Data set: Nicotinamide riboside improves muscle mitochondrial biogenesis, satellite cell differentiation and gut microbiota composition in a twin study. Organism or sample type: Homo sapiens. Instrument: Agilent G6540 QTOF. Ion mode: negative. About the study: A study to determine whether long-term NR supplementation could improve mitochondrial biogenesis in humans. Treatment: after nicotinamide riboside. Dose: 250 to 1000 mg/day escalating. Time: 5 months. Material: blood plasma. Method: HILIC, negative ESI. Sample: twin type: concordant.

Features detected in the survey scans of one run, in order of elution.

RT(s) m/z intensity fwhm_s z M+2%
312 567.002 9.5e2 17 - -
312 410.990 9.4e2 15 - -
312 252.993 9.2e2 6 - -
312 364.997 8.8e2 3 - -
312 474.993 8.8e2 27 - -
312 668.996 8.7e2 17 - -
312 603.002 7.7e2 9 - -
312 893.013 7.6e2 7 - -
312 518.999 7.5e2 4 - -
313 396.996 1.1e3 16 - -
313 482.997 9.3e2 13 - -
313 470.990 8.8e2 4 - -
313 434.995 8.2e2 15 - -
313 574.997 7.7e2 29 - -
313 793.000 7.6e2 6 - -
313 676.994 7.5e2 21 - -
313 516.997 7.4e2 12 - -
313 500.997 9.9e2 24 - -
313 605.002 9.4e2 11 - -
313 632.996 8.3e2 14 - -
314 505.003 9.2e2 26 - -
314 372.990 7.6e2 4 - -
315 515.000 1.0e3 14 - -
315 576.998 9.9e2 22 - -
315 537.001 7.6e2 31 - -
315 476.989 7.5e2 13 - -
315 262.993 1.1e3 14 - -
315 391.001 1.1e3 5 - -
315 490.995 1.0e3 45 - -
315 350.989 1.0e3 6 - -
315 360.130 8.8e2 2 - -
315 438.992 8.8e2 11 - -
315 485.003 8.5e2 11 - -
315 254.991 8.3e2 5 - -
315 735.004 8.0e2 17 - -
315 649.003 7.5e2 26 - -
316 1033.990 1.1e3 16 - -
316 394.986 9.8e2 27 - -
316 230.987 9.6e2 20 - -
316 544.995 9.2e2 29 - -
316 370.996 8.9e2 26 - -
316 388.996 8.6e2 12 - -
316 717.006 8.3e2 16 - -
316 727.002 8.2e2 26 - -
316 105.019 7.6e2 14 - -
316 549.000 7.4e2 20 - -
317 216.036 1.1e3 19 - -
317 190.994 8.8e2 8 - -
317 647.000 8.6e2 32 - -
317 661.005 8.6e2 12 - -
317 416.996 8.3e2 23 - -
317 456.994 1.1e3 53 - -
317 130.993 1.1e3 20 - -
317 703.012 9.2e2 5 - -
317 291.007 9.0e2 4 - -
317 506.994 7.4e2 13 - -
318 444.982 9.3e2 6 - -
318 438.998 9.2e2 20 - -
318 368.995 9.1e2 18 - -
318 71.014 8.6e2 13 - -
318 689.003 7.9e2 20 - -
318 550.999 7.7e2 16 - -
318 458.990 1.0e3 26 - -
318 341.000 1.0e3 7 - -
318 654.999 7.8e2 46 - -
318 699.003 7.5e2 7 - -
319 324.993 1.1e3 24 - -
319 275.059 1.1e3 17 - -
319 325.055 1.0e3 19 - -
319 468.993 9.9e2 12 - -
319 572.998 8.8e2 66 - -
319 420.996 8.6e2 20 - -
319 362.991 7.9e2 30 - -
319 248.998 7.8e2 7 - -
320 236.981 1.1e3 2 - -
320 94.995 1.1e3 17 - -
320 101.024 1.0e3 5 - -
320 434.998 9.5e2 15 - -
320 59.014 8.6e2 13 - -
320 729.005 7.7e2 33 - -
320 402.996 9.9e2 28 - -
320 452.997 9.1e2 28 - -
320 354.995 8.9e2 5 - -
320 500.993 8.1e2 6 - -
320 474.998 7.4e2 5 - -
321 433.000 8.8e2 13 - -
321 601.005 8.6e2 8 - -
321 436.994 8.5e2 7 - -
321 581.003 8.0e2 12 - -
321 334.994 8.5e2 13 - -
321 622.997 8.1e2 11 - -
321 719.006 8.1e2 42 - -
321 242.051 7.8e2 16 - -
321 709.003 7.5e2 8 - -
322 419.000 1.0e3 12 - -
322 61.988 9.3e2 17 - -
322 118.993 8.2e2 23 - -
322 586.999 7.9e2 21 - -
322 578.999 7.8e2 9 - -
323 318.984 1.1e3 6 - -
323 473.004 1.1e3 9 - -
323 382.996 1.0e3 30 - -
323 306.997 8.9e2 22 - -
323 796.999 8.2e2 9 - -
323 681.001 8.2e2 20 - -
323 430.995 8.2e2 7 - -
323 520.997 8.1e2 10 - -
323 497.001 7.7e2 9 - -
323 514.993 7.5e2 7 - -
323 619.010 7.5e2 6 - -
323 616.997 7.5e2 26 - -
323 204.991 8.5e2 14 - -
323 274.994 8.0e2 12 - -
323 454.997 7.6e2 7 - -
323 252.991 7.6e2 13 - -
324 494.985 9.9e2 5 - -
324 339.002 8.4e2 5 - -
324 574.993 8.1e2 8 - -
324 192.991 7.7e2 29 - -
324 499.000 7.6e2 13 - -
324 386.992 1.0e3 20 - -
324 314.994 1.0e3 4 - -
324 518.996 9.8e2 15 - -
324 540.996 9.4e2 23 - -
324 384.935 7.7e2 12 - -
324 659.003 7.5e2 13 - -
325 451.002 9.0e2 12 - -
325 392.993 8.7e2 7 - -
325 538.999 8.4e2 20 - -
325 704.998 8.1e2 6 - -
325 516.999 8.0e2 16 - -
325 670.994 7.7e2 8 - -
325 528.999 7.5e2 15 - -
326 250.994 9.3e2 13 - -
326 665.004 8.9e2 24 - -
326 811.006 8.8e2 19 - -
326 537.004 8.8e2 9 - -
326 432.995 8.7e2 37 - -
326 176.998 8.4e2 24 - -
326 594.992 8.3e2 4 - -
326 715.004 8.3e2 26 - -
326 568.997 8.2e2 20 - -
326 480.994 7.8e2 12 - -
326 526.997 7.4e2 15 - -
326 341.002 1.0e3 14 - -
326 314.989 8.7e2 10 - -
326 278.992 8.4e2 4 - -
326 759.005 8.3e2 22 - -
326 288.996 8.2e2 13 - -
326 384.996 8.0e2 21 - -
326 328.989 7.9e2 7 - -
326 608.990 7.7e2 10 - -
327 230.988 1.2e3 13 - -
327 468.997 1.1e3 10 - -
327 350.994 1.0e3 10 - -
327 342.990 7.7e2 15 - -
327 534.993 7.6e2 18 - -
328 354.987 9.5e2 5 - -
328 453.000 9.0e2 11 - -
328 423.004 9.0e2 18 - -
328 555.000 9.1e2 33 - -
328 302.991 8.6e2 8 - -
328 444.981 8.4e2 4 - -
328 603.001 8.3e2 12 - -
329 650.999 8.9e2 17 - -
329 508.987 8.0e2 14 - -
329 633.001 8.3e2 7 - -
329 396.990 7.7e2 7 - -
330 564.999 8.9e2 31 - -
330 366.992 8.0e2 9 - -
331 484.997 7.9e2 35 - -
331 191.995 1.0e3 3 - -
331 406.989 8.8e2 13 - -
331 338.998 7.6e2 4 - -
331 472.995 7.4e2 6 - -
332 368.995 9.7e2 6 - -
332 772.989 7.9e2 6 - -
332 535.001 7.9e2 11 - -
332 344.979 1.1e3 4 - -
332 487.001 8.5e2 11 - -
332 648.996 8.1e2 5 - -
333 490.991 7.9e2 16 - -
334 306.998 7.9e2 7 - -
335 536.998 7.9e2 12 - -
338 520.911 1.1e3 3 - -
338 452.924 1.1e3 2 - -
338 379.002 7.8e2 5 - -
339 422.996 7.7e2 7 - -
340 420.992 8.1e2 16 - -
340 699.002 8.0e2 24 - -
340 534.993 7.9e2 9 - -
340 612.992 7.7e2 6 - -
340 400.996 7.6e2 14 - -
340 586.998 7.7e2 17 - -
341 338.990 9.6e2 9 - -
341 685.003 7.9e2 13 - -
341 254.988 7.5e2 3 - -
342 384.989 9.2e2 11 - -
342 518.990 8.2e2 7 - -
342 390.994 7.8e2 8 - -
342 334.993 7.9e2 2 - -
343 481.000 7.6e2 13 - -
343 606.996 9.3e2 12 - -
343 512.999 7.9e2 12 - -
343 378.995 7.7e2 17 - -
343 230.987 7.5e2 14 - -
344 488.996 1.1e3 10 - -
344 497.001 9.9e2 6 - -
344 418.994 9.1e2 39 - -
344 508.997 8.3e2 12 - -
344 453.000 8.2e2 9 - -
344 554.997 8.0e2 11 - -
344 404.996 7.9e2 7 - -
344 664.991 7.7e2 11 - -
344 354.990 7.6e2 10 - -
344 757.001 7.6e2 20 - -
345 356.994 1.0e3 15 - -
345 348.995 9.5e2 9 - -
345 336.992 8.6e2 23 - -
345 422.999 8.6e2 19 - -
345 683.001 8.1e2 17 - -
345 413.002 8.1e2 4 - -
346 382.999 8.5e2 8 - -
346 406.996 9.7e2 15 - -
346 517.004 8.2e2 4 - -
346 487.001 8.0e2 6 - -
346 640.998 7.9e2 18 - -
346 368.994 7.5e2 13 - -
347 318.986 1.1e3 7 - -
347 537.003 9.7e2 9 - -
347 416.997 8.9e2 18 - -
347 598.999 7.6e2 14 - -
348 523.000 1.1e3 17 - -
348 326.995 1.1e3 7 - -
348 308.999 1.1e3 15 - -
348 490.998 9.2e2 12 - -
348 400.993 9.0e2 39 - -
348 340.999 9.0e2 7 - -
348 463.001 8.7e2 28 - -
348 268.986 9.8e2 16 - -
348 482.999 9.8e2 28 - -
348 535.001 8.3e2 7 - -
348 625.002 7.9e2 10 - -
348 695.000 7.5e2 7 - -
349 492.997 7.9e2 18 - -
349 677.004 7.7e2 10 - -
349 386.993 7.4e2 12 - -
350 450.997 1.1e3 24 - -
350 358.993 1.0e3 6 - -
350 530.995 7.7e2 10 - -
350 304.985 7.7e2 7 - -
350 314.989 8.7e2 15 - -
350 373.002 8.4e2 4 - -
350 291.007 8.3e2 9 - -
350 561.002 7.6e2 20 - -
350 663.003 7.6e2 10 - -
351 391.001 9.9e2 28 - -
351 342.989 8.6e2 17 - -
351 324.992 8.0e2 20 - -
351 436.994 7.8e2 7 - -
351 518.993 7.7e2 7 - -
351 446.994 7.6e2 10 - -
351 408.991 9.7e2 24 - -
351 248.965 7.5e2 7 - -
352 314.993 9.2e2 11 - -
352 408.996 8.4e2 6 - -
352 420.994 8.1e2 6 - -
352 394.990 7.9e2 19 - -
353 737.001 7.6e2 28 - -
354 424.991 9.7e2 23 - -
354 733.005 7.8e2 23 - -
354 645.004 7.5e2 9 - -
355 648.993 1.0e3 6 - -
355 514.997 9.5e2 21 - -
355 250.996 8.6e2 11 - -
355 389.000 7.7e2 12 - -
355 612.994 7.5e2 18 - -
356 384.996 9.6e2 5 - -
356 556.994 7.4e2 17 - -
356 259.001 9.7e2 13 - -
356 302.993 8.1e2 10 - -
356 658.995 7.9e2 8 - -
356 511.000 7.6e2 32 - -
356 404.988 7.4e2 10 - -
357 552.996 9.3e2 20 - -
357 344.984 8.5e2 8 - -
357 461.002 8.4e2 9 - -
357 202.997 7.9e2 10 - -
357 728.999 7.8e2 11 - -
357 474.996 7.6e2 6 - -
357 316.993 8.1e2 6 - -
357 558.997 7.9e2 4 - -
357 468.997 7.6e2 14 - -
358 566.999 7.9e2 32 - -
359 119.036 9.1e2 14 - -
359 703.005 8.0e2 31 - -
359 426.993 7.5e2 25 - -
360 308.996 1.1e3 17 - -
360 180.989 8.7e2 17 - -
360 656.998 7.8e2 11 - -
361 338.992 1.0e3 6 - -
361 601.000 8.4e2 22 - -
361 466.993 7.7e2 10 - -
361 585.001 7.5e2 20 - -
361 476.993 8.4e2 12 - -
361 446.998 7.4e2 2 - -
362 248.961 1.0e3 14 - -
362 306.999 8.2e2 13 - -
362 318.985 8.0e2 4 - -
362 526.996 7.9e2 5 - -
362 406.993 7.8e2 15 - -
362 354.990 7.8e2 4 - -
363 453.002 8.4e2 9 - -
364 416.998 1.0e3 16 - -
364 450.994 8.9e2 11 - -
364 268.988 8.7e2 8 - -
364 341.002 8.6e2 12 - -
364 506.999 8.0e2 8 - -
364 368.992 7.9e2 7 - -
364 888.991 7.8e2 9 - -
364 681.001 7.7e2 16 - -
364 604.999 9.8e2 6 - -
364 628.997 8.7e2 23 - -
364 524.997 8.5e2 9 - -
364 382.998 8.3e2 6 - -
364 300.993 7.8e2 28 - -
364 551.004 7.6e2 7 - -
364 134.865 7.5e2 15 - -
365 474.996 9.6e2 10 - -
365 562.995 9.0e2 4 - -
365 294.987 9.1e2 5 - -
365 256.987 8.3e2 7 - -
365 418.995 8.2e2 32 - -
366 540.996 8.2e2 15 - -
366 627.004 7.8e2 6 - -
367 485.000 8.0e2 11 - -
367 454.995 7.9e2 19 - -
367 458.990 9.8e2 32 - -
367 324.993 8.9e2 19 - -
367 524.991 8.3e2 6 - -
368 346.992 7.7e2 7 - -
368 550.992 8.0e2 17 - -
368 502.997 7.9e2 20 - -
368 338.994 7.8e2 4 - -
368 596.999 7.5e2 24 - -
369 390.997 8.7e2 27 - -
369 396.994 8.7e2 7 - -
369 619.005 7.9e2 7 - -
370 504.994 9.7e2 5 - -
370 388.999 9.0e2 8 - -
370 556.991 8.1e2 11 - -
370 444.991 7.6e2 23 - -
370 386.990 1.1e3 8 - -
370 727.007 7.8e2 29 - -
370 490.997 7.8e2 10 - -
372 763.007 7.9e2 13 - -
372 415.000 7.8e2 7 - -
372 486.996 8.1e2 16 - -
373 408.995 9.1e2 9 - -
373 540.993 8.2e2 6 - -
373 346.992 8.3e2 31 - -
374 356.996 9.5e2 26 - -
374 300.995 9.2e2 20 - -
374 559.002 7.7e2 4 - -
374 549.000 7.5e2 21 - -
375 449.003 8.6e2 4 - -
375 432.997 7.5e2 4 - -
375 341.000 9.8e2 5 - -
375 308.999 9.5e2 29 - -
375 356.992 8.9e2 9 - -
375 464.996 7.9e2 9 - -
375 344.990 7.7e2 12 - -
376 500.997 8.3e2 12 - -
376 505.002 8.1e2 6 - -
376 518.995 8.1e2 16 - -
376 525.000 7.9e2 6 - -
376 318.988 1.1e3 6 - -
376 332.998 1.0e3 8 - -
376 420.997 9.1e2 12 - -
376 338.999 8.6e2 12 - -
376 381.101 8.5e2 2 - -
376 516.997 8.3e2 22 - -
376 346.998 7.8e2 6 - -
376 573.001 7.5e2 26 - -
376 430.994 7.4e2 21 - -
377 1033.984 9.2e2 7 - -
377 386.989 9.0e2 15 - -
377 424.990 8.9e2 6 - -
377 490.993 8.9e2 11 - -
377 483.002 7.9e2 4 - -
377 434.993 7.8e2 23 - -
377 292.990 7.5e2 10 - -
378 350.991 1.1e3 29 - -
378 314.992 9.2e2 17 - -
378 386.995 9.2e2 4 - -
378 522.996 9.0e2 33 - -
378 334.999 7.4e2 4 - -
378 230.989 8.4e2 26 - -
378 456.995 8.1e2 46 - -
378 538.997 7.4e2 33 - -
